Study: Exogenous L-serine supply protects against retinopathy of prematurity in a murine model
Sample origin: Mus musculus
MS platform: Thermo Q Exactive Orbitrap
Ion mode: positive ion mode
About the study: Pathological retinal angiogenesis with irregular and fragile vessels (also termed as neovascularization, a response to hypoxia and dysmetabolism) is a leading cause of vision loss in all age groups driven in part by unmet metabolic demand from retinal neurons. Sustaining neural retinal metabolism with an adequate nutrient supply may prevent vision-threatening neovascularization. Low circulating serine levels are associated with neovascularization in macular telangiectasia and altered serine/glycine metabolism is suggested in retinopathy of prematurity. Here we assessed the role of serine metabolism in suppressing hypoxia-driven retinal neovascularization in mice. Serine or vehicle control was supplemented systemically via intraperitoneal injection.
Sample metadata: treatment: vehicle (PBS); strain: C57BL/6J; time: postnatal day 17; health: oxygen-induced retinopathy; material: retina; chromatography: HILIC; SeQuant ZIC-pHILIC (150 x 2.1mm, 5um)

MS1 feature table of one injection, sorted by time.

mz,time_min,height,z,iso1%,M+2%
97.029,11.63,8.2e4,-,-,-
138.055,11.63,4.2e4,-,-,-
170.132,11.63,4.1e4,-,-,-
338.340,11.63,2.9e4,-,-,-
219.097,11.63,2.8e4,-,-,-
255.063,11.66,1.1e5,-,-,-
205.117,11.66,7.9e4,-,-,-
187.107,11.66,6.0e4,-,-,-
145.013,11.66,2.6e4,-,-,-
174.087,11.68,2.4e5,-,-,-
183.098,11.68,6.3e4,-,-,-
230.121,11.68,3.2e4,-,-,-
68.050,11.70,2.5e5,-,-,-
99.092,11.70,4.9e4,-,-,-
276.118,11.70,2.9e4,-,-,-
146.081,11.72,1.2e5,-,-,-
76.076,11.74,2.7e5,-,-,-
97.992,11.74,1.3e5,-,-,-
162.087,11.76,2.7e5,-,-,-
162.159,11.76,1.7e5,-,-,-
298.052,11.76,1.3e5,-,-,-
162.217,11.76,1.1e5,-,-,-
162.256,11.76,1.1e5,-,-,-
286.139,11.76,9.6e4,-,-,-
523.047,11.76,8.7e4,-,-,-
134.007,11.76,8.3e4,-,-,-
85.070,11.76,5.0e4,-,-,-
161.541,11.79,2.5e5,-,-,-
162.685,11.79,2.4e5,-,-,-
78.365,11.79,1.7e5,-,-,-
462.199,11.79,1.4e5,-,-,-
187.170,11.79,1.0e5,-,-,-
115.604,11.79,7.3e4,-,-,-
100.610,11.79,7.0e4,-,-,-
88.858,11.79,6.4e4,-,-,-
81.045,11.79,6.4e4,-,-,-
115.493,11.79,6.1e4,-,-,-
75.592,11.79,5.2e4,-,-,-
84.743,11.81,2.2e5,-,-,-
323.216,11.81,1.9e5,-,-,-
161.545,11.81,1.8e5,-,-,-
69.899,11.81,1.7e5,-,-,-
157.273,11.81,1.4e5,-,-,-
100.655,11.81,1.4e5,-,-,-
88.466,11.81,1.4e5,-,-,-
575.070,11.81,1.2e5,-,-,-
89.786,11.81,9.1e4,-,-,-
69.328,11.81,5.6e4,-,-,-
90.966,11.81,5.6e4,-,-,-
95.160,11.81,4.7e4,-,-,-
161.547,11.84,1.7e5,-,-,-
100.112,11.84,1.6e5,-,-,-
162.680,11.84,1.5e5,-,-,-
115.549,11.84,9.7e4,-,-,-
67.311,11.84,7.7e4,-,-,-
92.659,11.84,5.7e4,-,-,-
85.939,11.84,4.5e4,-,-,-
367.149,11.86,2.4e5,-,-,-
773.076,11.86,1.3e5,-,-,-
103.955,11.86,1.2e5,-,-,-
83.370,11.86,7.8e4,-,-,-
84.577,11.86,7.6e4,-,-,-
78.334,11.86,7.3e4,-,-,-
398.032,11.86,7.2e4,-,-,-
86.159,11.86,6.0e4,-,-,-
165.087,11.88,1.9e5,-,-,-
100.656,11.88,9.3e4,-,-,-
67.159,11.88,6.4e4,-,-,-
130.159,11.88,6.1e4,-,-,-
191.066,11.90,1.1e5,-,-,-
118.079,11.90,7.8e4,-,-,-
229.117,11.92,2.5e5,-,-,-
186.105,11.92,2.5e5,-,-,-
110.071,11.92,2.0e5,-,-,-
165.021,11.92,1.5e5,-,-,-
97.029,11.92,9.2e4,-,-,-
314.074,11.94,1.6e5,-,-,-
298.100,11.96,2.6e5,-,-,-
215.069,11.96,1.4e5,-,-,-
95.061,11.96,7.6e4,-,-,-
72.056,11.99,2.6e5,-,-,-
88.466,11.99,1.3e5,-,-,-
92.060,11.99,7.0e4,-,-,-
90.071,12.01,2.1e5,-,-,-
235.024,12.01,2.1e5,-,-,-
78.363,12.01,1.5e5,-,-,-
78.364,12.01,1.3e5,-,-,-
69.899,12.01,1.0e5,-,-,-
90.021,12.01,8.1e4,-,-,-
84.742,12.04,2.5e5,-,-,-
132.096,12.04,2.1e5,-,-,-
134.010,12.04,2.1e5,-,-,-
100.656,12.04,2.0e5,-,-,-
353.869,12.04,1.8e5,-,-,-
115.548,12.04,1.5e5,-,-,-
575.089,12.04,1.5e5,-,-,-
78.334,12.04,1.4e5,-,-,-
69.874,12.04,1.3e5,-,-,-
279.600,12.04,1.3e5,-,-,-
83.791,12.04,1.2e5,-,-,-
85.070,12.04,1.0e5,-,-,-
490.019,12.06,1.5e5,-,-,-
90.491,12.06,1.3e5,-,-,-
69.925,12.06,1.0e5,-,-,-
84.002,12.06,9.4e4,-,-,-
77.808,12.06,9.2e4,-,-,-
81.519,12.06,8.7e4,-,-,-
78.396,12.06,8.6e4,-,-,-
89.088,12.06,8.4e4,-,-,-
67.615,12.06,8.3e4,-,-,-
84.576,12.06,8.2e4,-,-,-
95.930,12.06,8.1e4,-,-,-
69.874,12.06,7.9e4,-,-,-
67.008,12.06,7.1e4,-,-,-
78.365,12.08,2.6e5,-,-,-
136.048,12.08,2.2e5,-,-,-
69.900,12.08,1.8e5,-,-,-
78.367,12.08,1.5e5,-,-,-
264.142,12.08,1.3e5,-,-,-
87.268,12.08,1.3e5,-,-,-
67.311,12.08,1.0e5,-,-,-
91.686,12.08,9.2e4,-,-,-
91.205,12.08,8.6e4,-,-,-
67.768,12.08,7.8e4,-,-,-
519.230,12.08,7.6e4,-,-,-
90.040,12.10,2.4e5,-,-,-
84.743,12.10,2.2e5,-,-,-
88.467,12.10,2.1e5,-,-,-
462.199,12.10,1.8e5,-,-,-
187.171,12.10,1.6e5,-,-,-
88.468,12.10,1.5e5,-,-,-
629.104,12.10,1.4e5,-,-,-
226.477,12.10,1.2e5,-,-,-
85.939,12.10,6.9e4,-,-,-
131.660,12.12,2.2e5,-,-,-
100.657,12.12,1.7e5,-,-,-
134.008,12.12,1.7e5,-,-,-
115.549,12.12,1.6e5,-,-,-
684.388,12.12,1.3e5,-,-,-
84.640,12.12,1.2e5,-,-,-
78.366,12.12,1.2e5,-,-,-
88.858,12.12,1.2e5,-,-,-
279.604,12.12,1.1e5,-,-,-
69.901,12.12,1.0e5,-,-,-
82.130,12.12,9.0e4,-,-,-
89.553,12.12,6.6e4,-,-,-
88.468,12.15,1.9e5,-,-,-
78.365,12.15,1.9e5,-,-,-
84.741,12.15,1.9e5,-,-,-
190.118,12.15,1.5e5,-,-,-
905.913,12.15,1.3e5,-,-,-
575.066,12.15,1.3e5,-,-,-
86.822,12.15,1.1e5,-,-,-
78.335,12.15,9.6e4,-,-,-
67.922,12.15,9.1e4,-,-,-
82.540,12.15,8.9e4,-,-,-
79.533,12.15,8.6e4,-,-,-
157.274,12.17,1.7e5,-,-,-
221.976,12.17,1.3e5,-,-,-
221.978,12.17,1.1e5,-,-,-
828.102,12.17,1.0e5,-,-,-
88.399,12.17,9.5e4,-,-,-
131.047,12.19,1.6e5,-,-,-
72.056,12.21,2.7e5,-,-,-
112.040,12.23,6.6e4,-,-,-
79.042,12.23,5.1e4,-,-,-
103.956,12.25,1.5e5,-,-,-
428.036,12.25,1.4e5,-,-,-
562.154,12.25,9.2e4,-,-,-
405.009,12.25,8.0e4,-,-,-
86.159,12.25,5.7e4,-,-,-
80.050,12.27,8.7e4,-,-,-
74.061,12.27,8.4e4,-,-,-
237.910,12.27,7.1e4,-,-,-
170.039,12.30,7.1e4,-,-,-
129.092,12.30,6.7e4,-,-,-
575.103,12.30,5.2e4,-,-,-
103.039,12.30,2.8e4,-,-,-
144.101,12.32,2.0e5,-,-,-
203.102,12.32,9.4e4,-,-,-
667.081,12.32,6.0e4,-,-,-
90.092,12.32,4.4e4,-,-,-
422.035,12.32,2.7e4,-,-,-
174.087,12.34,1.2e5,-,-,-
335.073,12.34,9.7e4,-,-,-
130.063,12.34,6.3e4,-,-,-
218.126,12.34,6.1e4,-,-,-
347.936,12.34,5.7e4,-,-,-
273.036,12.34,4.5e4,-,-,-
348.069,12.34,4.4e4,-,-,-
146.081,12.34,4.4e4,-,-,-
292.006,12.34,4.1e4,-,-,-
134.009,12.34,4.0e4,-,-,-
82.053,12.34,3.0e4,-,-,-
252.143,12.37,8.7e4,-,-,-
277.096,12.37,7.0e4,-,-,-
107.061,12.37,2.6e4,-,-,-
103.956,12.39,1.1e5,-,-,-
219.004,12.39,9.1e4,-,-,-
262.102,12.39,7.5e4,-,-,-
